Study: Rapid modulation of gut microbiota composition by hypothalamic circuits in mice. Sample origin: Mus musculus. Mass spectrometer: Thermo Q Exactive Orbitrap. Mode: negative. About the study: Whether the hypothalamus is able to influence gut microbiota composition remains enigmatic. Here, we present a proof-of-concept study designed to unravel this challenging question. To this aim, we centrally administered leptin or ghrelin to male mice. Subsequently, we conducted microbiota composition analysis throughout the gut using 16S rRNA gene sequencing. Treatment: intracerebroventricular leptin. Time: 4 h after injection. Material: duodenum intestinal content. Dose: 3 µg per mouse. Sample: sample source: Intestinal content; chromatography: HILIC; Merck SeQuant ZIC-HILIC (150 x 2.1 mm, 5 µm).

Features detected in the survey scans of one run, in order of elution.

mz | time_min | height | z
379.213 | 1.77 | 2.4e5 | -
377.197 | 1.77 | 2.1e5 | -
346.144 | 1.77 | 1.7e5 | -
275.024 | 1.77 | 1.1e5 | -
492.278 | 1.77 | 1.1e5 | -
425.218 | 1.77 | 5.8e4 | -
159.031 | 1.83 | 7.9e5 | -
374.139 | 1.83 | 7.7e5 | -
152.987 | 1.83 | 5.5e5 | -
99.010 | 1.83 | 5.2e5 | -
273.037 | 1.83 | 3.9e5 | -
595.276 | 1.83 | 2.5e5 | -
321.083 | 1.83 | 1.9e5 | -
275.035 | 1.83 | 1.4e5 | -
193.037 | 1.83 | 9.3e4 | -
366.102 | 1.88 | 7.2e5 | -
293.016 | 1.88 | 7.1e5 | -
629.334 | 1.88 | 6.9e5 | -
462.286 | 1.88 | 6.5e5 | -
277.059 | 1.88 | 5.4e5 | -
115.005 | 1.88 | 4.8e5 | -
413.182 | 1.88 | 4.6e5 | -
317.034 | 1.88 | 3.5e5 | -
416.212 | 1.88 | 3.3e5 | -
480.280 | 1.88 | 2.8e5 | -
213.041 | 1.88 | 2.5e5 | -
127.041 | 1.88 | 2.4e5 | -
153.020 | 1.88 | 2.4e5 | -
171.031 | 1.88 | 2.2e5 | -
231.051 | 1.88 | 2.1e5 | -
418.227 | 1.88 | 1.8e5 | -
527.267 | 1.88 | 1.7e5 | -
189.078 | 1.88 | 1.7e5 | -
162.840 | 1.88 | 1.7e5 | -
216.088 | 1.88 | 1.4e5 | -
344.154 | 1.88 | 1.0e5 | -
251.059 | 1.94 | 8.0e5 | -
294.046 | 1.94 | 7.7e5 | -
175.026 | 1.94 | 7.4e5 | -
151.044 | 1.94 | 6.8e5 | -
367.086 | 1.94 | 6.8e5 | -
222.012 | 1.94 | 5.7e5 | -
360.149 | 1.94 | 5.6e5 | 1
393.065 | 1.94 | 4.3e5 | -
180.880 | 1.94 | 3.5e5 | -
309.102 | 1.94 | 1.8e5 | -
237.044 | 1.94 | 9.4e4 | -
88.988 | 1.94 | 9.3e4 | -
136.972 | 1.94 | 8.1e4 | -
121.031 | 1.94 | 8.1e4 | -
187.062 | 1.94 | 7.4e4 | -
327.233 | 1.94 | 6.8e4 | -
857.522 | 1.94 | 6.6e4 | -
106.006 | 1.94 | 6.2e4 | -
387.169 | 1.94 | 6.0e4 | -
126.906 | 1.94 | 5.9e4 | -
231.992 | 1.99 | 7.9e5 | -
165.043 | 1.99 | 4.6e5 | -
227.104 | 1.99 | 4.0e5 | -
401.218 | 1.99 | 2.6e5 | -
125.037 | 1.99 | 4.8e4 | -
235.065 | 2.04 | 8.2e5 | -
291.036 | 2.04 | 2.6e5 | -
101.025 | 2.04 | 2.3e5 | -
247.076 | 2.04 | 2.3e5 | -
342.014 | 2.04 | 2.1e5 | -
143.036 | 2.04 | 2.0e5 | -
888.681 | 2.04 | 1.9e5 | -
427.256 | 2.04 | 1.7e5 | -
259.004 | 2.04 | 9.6e4 | -
378.160 | 2.04 | 7.4e4 | -
124.989 | 2.10 | 7.2e5 | -
74.025 | 2.10 | 4.4e5 | -
300.952 | 2.10 | 2.6e5 | -
478.317 | 2.10 | 2.4e5 | -
157.015 | 2.10 | 2.1e5 | -
469.281 | 2.10 | 2.0e5 | -
368.937 | 2.10 | 1.6e5 | -
335.098 | 2.10 | 1.6e5 | -
61.986 | 2.10 | 1.5e5 | -
366.940 | 2.10 | 1.5e5 | -
862.664 | 2.10 | 1.1e5 | -
383.171 | 2.10 | 1.1e5 | -
423.275 | 2.10 | 9.9e4 | -
860.650 | 2.10 | 9.3e4 | -
515.305 | 2.10 | 7.8e4 | -
442.230 | 2.15 | 4.2e5 | -
117.057 | 2.15 | 2.6e5 | -
339.094 | 2.15 | 2.3e5 | -
632.353 | 2.15 | 2.2e5 | -
298.177 | 2.15 | 1.8e5 | -
183.005 | 2.15 | 1.2e5 | -
140.037 | 2.15 | 7.7e4 | -
401.185 | 2.15 | 7.0e4 | -
272.125 | 2.21 | 7.0e5 | -
277.086 | 2.21 | 3.3e5 | -
148.045 | 2.21 | 2.2e5 | -
464.301 | 2.21 | 2.0e5 | -
268.997 | 2.21 | 1.4e5 | -
188.076 | 2.21 | 5.3e4 | -
181.052 | 2.26 | 8.4e5 | -
203.998 | 2.26 | 2.7e5 | -
349.003 | 2.26 | 2.7e5 | -
491.229 | 2.26 | 1.9e5 | -
645.330 | 2.26 | 1.9e5 | 1
174.060 | 2.26 | 1.3e5 | -
427.234 | 2.26 | 1.1e5 | -
549.270 | 2.26 | 1.1e5 | -
237.026 | 2.26 | 9.4e4 | -
73.971 | 2.26 | 7.0e4 | -
419.230 | 2.26 | 7.0e4 | -
209.067 | 2.26 | 6.8e4 | -
137.000 | 2.26 | 5.6e4 | -
122.026 | 2.26 | 5.4e4 | -
319.140 | 2.32 | 6.3e5 | -
229.120 | 2.32 | 5.5e5 | -
454.267 | 2.32 | 5.3e5 | -
490.243 | 2.32 | 4.7e5 | -
383.230 | 2.32 | 4.4e5 | -
330.167 | 2.32 | 4.1e5 | -
381.228 | 2.32 | 3.9e5 | -
376.144 | 2.32 | 3.7e5 | -
209.013 | 2.32 | 3.5e5 | -
275.070 | 2.32 | 3.4e5 | -
366.144 | 2.32 | 3.1e5 | -
202.073 | 2.32 | 2.8e5 | -
328.188 | 2.32 | 2.8e5 | -
393.163 | 2.32 | 2.5e5 | -
442.191 | 2.32 | 2.0e5 | -
397.246 | 2.32 | 2.0e5 | -
229.054 | 2.32 | 1.9e5 | -
249.008 | 2.32 | 1.8e5 | -
355.199 | 2.32 | 1.8e5 | -
492.242 | 2.32 | 1.7e5 | -
411.261 | 2.32 | 1.4e5 | -
382.137 | 2.32 | 1.4e5 | -
374.128 | 2.32 | 1.2e5 | -
356.154 | 2.32 | 1.2e5 | -
173.047 | 2.32 | 9.3e4 | -
364.086 | 2.32 | 8.6e4 | -
183.056 | 2.32 | 7.3e4 | -
162.895 | 2.32 | 5.7e4 | -
153.032 | 2.32 | 4.8e4 | -
136.053 | 2.32 | 4.6e4 | -
276.072 | 2.37 | 7.4e5 | -
146.047 | 2.37 | 7.0e5 | -
388.180 | 2.37 | 6.1e5 | 1
132.869 | 2.37 | 5.4e5 | -
295.049 | 2.37 | 4.4e5 | -
503.213 | 2.37 | 3.5e5 | 1
390.196 | 2.37 | 3.1e5 | -
289.020 | 2.37 | 2.9e5 | -
347.135 | 2.37 | 2.5e5 | -
299.000 | 2.37 | 2.2e5 | -
244.944 | 2.37 | 2.1e5 | -
433.176 | 2.37 | 1.7e5 | -
795.519 | 2.37 | 1.7e5 | -
191.020 | 2.37 | 1.6e5 | -
443.251 | 2.37 | 1.6e5 | -
321.046 | 2.37 | 1.3e5 | -
72.017 | 2.37 | 1.2e5 | -
497.239 | 2.37 | 1.1e5 | -
169.015 | 2.37 | 1.1e5 | -
413.241 | 2.37 | 8.6e4 | -
120.903 | 2.37 | 4.0e4 | -
224.057 | 2.43 | 7.9e5 | -
631.350 | 2.43 | 4.9e5 | -
495.223 | 2.43 | 3.1e5 | -
242.947 | 2.43 | 3.0e5 | -
134.866 | 2.43 | 2.9e5 | -
178.000 | 2.43 | 2.8e5 | -
115.001 | 2.43 | 2.7e5 | -
223.058 | 2.43 | 2.5e5 | -
793.505 | 2.43 | 2.4e5 | 1
450.198 | 2.43 | 2.2e5 | -
79.957 | 2.43 | 2.0e5 | -
540.336 | 2.43 | 1.8e5 | 1
423.179 | 2.43 | 1.5e5 | -
417.214 | 2.43 | 1.4e5 | -
124.016 | 2.43 | 1.3e5 | -
174.078 | 2.43 | 1.2e5 | -
376.180 | 2.43 | 1.1e5 | -
126.021 | 2.43 | 9.6e4 | -
633.358 | 2.43 | 7.9e4 | -
182.983 | 2.48 | 4.3e5 | -
357.178 | 2.48 | 2.8e5 | -
203.020 | 2.48 | 1.8e5 | -
431.229 | 2.54 | 5.6e5 | 1
262.002 | 2.54 | 5.3e5 | -
381.136 | 2.54 | 4.0e5 | -
254.015 | 2.54 | 3.4e5 | -
334.133 | 2.54 | 2.9e5 | -
579.390 | 2.54 | 1.8e5 | -
285.145 | 2.54 | 1.6e5 | -
271.130 | 2.54 | 1.6e5 | -
360.123 | 2.54 | 1.1e5 | -
138.021 | 2.54 | 9.9e4 | -
274.130 | 2.54 | 7.3e4 | -
286.041 | 2.54 | 4.8e4 | -
182.973 | 2.54 | 4.6e4 | -
